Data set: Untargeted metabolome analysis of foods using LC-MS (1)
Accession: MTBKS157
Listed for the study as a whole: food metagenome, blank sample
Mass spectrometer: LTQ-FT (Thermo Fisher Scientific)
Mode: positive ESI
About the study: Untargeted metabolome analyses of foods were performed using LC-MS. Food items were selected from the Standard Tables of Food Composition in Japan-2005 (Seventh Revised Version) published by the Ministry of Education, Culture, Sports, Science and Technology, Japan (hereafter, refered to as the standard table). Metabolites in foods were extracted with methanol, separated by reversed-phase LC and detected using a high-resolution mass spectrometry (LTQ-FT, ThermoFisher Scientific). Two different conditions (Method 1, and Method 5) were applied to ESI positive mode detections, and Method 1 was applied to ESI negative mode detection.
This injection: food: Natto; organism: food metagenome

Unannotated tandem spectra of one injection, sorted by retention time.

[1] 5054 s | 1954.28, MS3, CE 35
1945.1550 999
1942.1687 506
1937.1252 174
1917.9009 263
1898.3733 150
1893.1145 161
1874.9292 291
1869.7915 756
1839.4138 465
1760.3777 144

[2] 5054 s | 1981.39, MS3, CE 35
1979.2749 343
1978.0898 926
1976.5085 234
1973.5085 717
1972.8298 999
1952.5901 262
1929.1111 221
1922.5745 736
1918.7527 691
1897.3037 298

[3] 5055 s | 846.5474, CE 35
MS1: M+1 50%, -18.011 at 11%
828.4897 999
827.7526 309
810.6486 228
803.8013 274
800.6503 587
799.6807 555
733.5501 217
728.3771 255
715.4634 213
564.4499 435

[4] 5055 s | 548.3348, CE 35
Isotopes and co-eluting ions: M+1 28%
530.4156 198
337.3167 999
212.0667 425

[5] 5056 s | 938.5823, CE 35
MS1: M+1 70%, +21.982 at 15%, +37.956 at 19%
920.6534 654
919.9307 132
825.5723 344
807.6441 141
685.4276 999
667.5591 153
597.4095 82
535.8813 89
498.3892 139
385.3503 104

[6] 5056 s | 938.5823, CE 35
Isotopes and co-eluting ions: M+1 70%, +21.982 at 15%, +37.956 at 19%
921.4760 694
920.6480 134
903.4876 133
826.5972 177
825.8215 138
808.4976 302
686.5064 999
685.5475 595
499.2620 111
441.4833 128

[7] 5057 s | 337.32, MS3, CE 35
263.1402 508
245.3050 631
189.1093 669
175.1123 729
161.1502 696
154.8031 409
147.1844 845
134.9060 760
133.0714 999
121.1729 651

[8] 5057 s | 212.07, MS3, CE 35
113.9921 999

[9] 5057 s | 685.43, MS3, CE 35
667.4973 186
554.4846 486
526.2365 136
459.1301 160
455.1725 362
441.3983 999
396.0795 122
395.2867 125
345.3290 295
226.6183 142

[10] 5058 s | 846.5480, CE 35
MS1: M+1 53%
828.6643 845
827.6196 246
801.5871 166
800.6285 436
799.6404 999
728.5475 135
706.1627 328
688.4806 201
633.4646 138
288.3288 145

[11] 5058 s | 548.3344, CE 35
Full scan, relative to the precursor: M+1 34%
530.3173 160
337.3036 999
212.0770 310

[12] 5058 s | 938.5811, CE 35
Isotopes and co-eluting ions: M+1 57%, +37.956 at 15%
920.6600 424
902.2930 77
825.4996 125
807.5918 194
710.7344 81
685.5230 999
667.3582 89
597.1898 84
554.4145 108
441.2911 84

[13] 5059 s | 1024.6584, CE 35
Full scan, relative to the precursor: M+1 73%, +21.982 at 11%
1006.5496 999
988.5249 84
978.5989 155
961.8821 92
893.5488 387
778.7595 159
762.3600 133
685.5115 981
679.2047 103
667.4496 143

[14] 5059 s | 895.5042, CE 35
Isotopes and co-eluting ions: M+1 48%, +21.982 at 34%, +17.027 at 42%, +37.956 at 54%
877.4803 999
856.4709 434
850.9224 533
835.8221 460
833.5810 562
764.6799 944
747.5672 324
680.8723 379
678.1478 336
540.3840 401

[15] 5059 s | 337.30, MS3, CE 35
263.1721 999
245.2845 712
203.3993 392
191.3168 294
179.0918 263
175.1911 392
165.0605 349
146.8314 285
133.1706 551
109.0904 288

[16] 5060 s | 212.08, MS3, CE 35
114.0005 999

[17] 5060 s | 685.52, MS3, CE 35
667.4002 909
554.4108 373
550.0532 393
536.3055 537
455.2711 571
441.2241 999
395.0685 514
341.9533 300
328.1613 408
229.1862 281

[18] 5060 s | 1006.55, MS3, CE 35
988.6582 999
978.4617 536
917.8313 236
907.7903 482
893.6742 622
762.5533 338
742.7527 243
685.2030 479
548.3721 224
441.6039 308

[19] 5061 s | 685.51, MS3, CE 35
554.4497 922
552.2945 481
536.3870 999
455.3682 588
441.1721 835
423.4576 726
338.7878 356
326.1987 716
228.8864 521
226.9729 745

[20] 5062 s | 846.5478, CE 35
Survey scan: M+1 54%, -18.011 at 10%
837.1681 415
829.7133 237
828.5919 999
810.5453 421
802.5090 425
801.0390 286
799.6522 881
733.8685 444
699.5195 415
594.4041 676

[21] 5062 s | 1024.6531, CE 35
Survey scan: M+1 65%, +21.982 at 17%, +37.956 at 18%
1006.5269 862
988.6301 75
911.4244 120
893.5326 181
875.4141 127
812.1384 73
699.5293 63
685.4952 999
665.4536 67
566.3490 114

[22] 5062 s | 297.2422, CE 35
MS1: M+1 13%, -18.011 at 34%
279.1917 999
261.2107 119
243.2703 79
239.2631 52

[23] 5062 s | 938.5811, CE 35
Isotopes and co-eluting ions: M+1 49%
920.5046 572
892.8495 81
825.3234 175
807.4630 150
779.4069 88
685.4537 999
667.3679 115
554.2831 100
498.2850 118
441.3630 81

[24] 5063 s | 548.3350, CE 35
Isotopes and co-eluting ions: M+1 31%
531.3477 118
530.2869 154
338.2793 413
337.2941 999
212.0060 470

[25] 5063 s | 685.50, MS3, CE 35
667.5640 618
649.0901 157
554.2800 143
526.1704 115
441.4161 999
423.2381 186
409.1933 163
342.4750 184
328.2812 108
228.7216 133

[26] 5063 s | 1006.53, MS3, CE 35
988.5198 999
893.6304 294
889.2787 246
847.4048 211
667.6232 139
665.3853 161
649.3260 156
647.1625 361
566.6594 346
336.2109 195

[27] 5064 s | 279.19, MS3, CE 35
261.2742 999
243.2276 425
237.3705 163
223.1453 229
221.1136 128
209.4792 129
197.0020 173
194.9859 123
169.2284 136
121.0102 191

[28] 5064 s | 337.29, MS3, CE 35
263.2419 744
245.2788 757
189.0083 292
175.0934 444
163.1218 396
149.1270 688
137.0438 424
132.9348 550
123.0407 323
121.1067 999

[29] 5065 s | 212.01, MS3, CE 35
193.8590 70
113.9583 999
68.6504 187

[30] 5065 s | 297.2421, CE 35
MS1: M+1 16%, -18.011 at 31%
279.2108 999
261.1494 143
243.2596 80
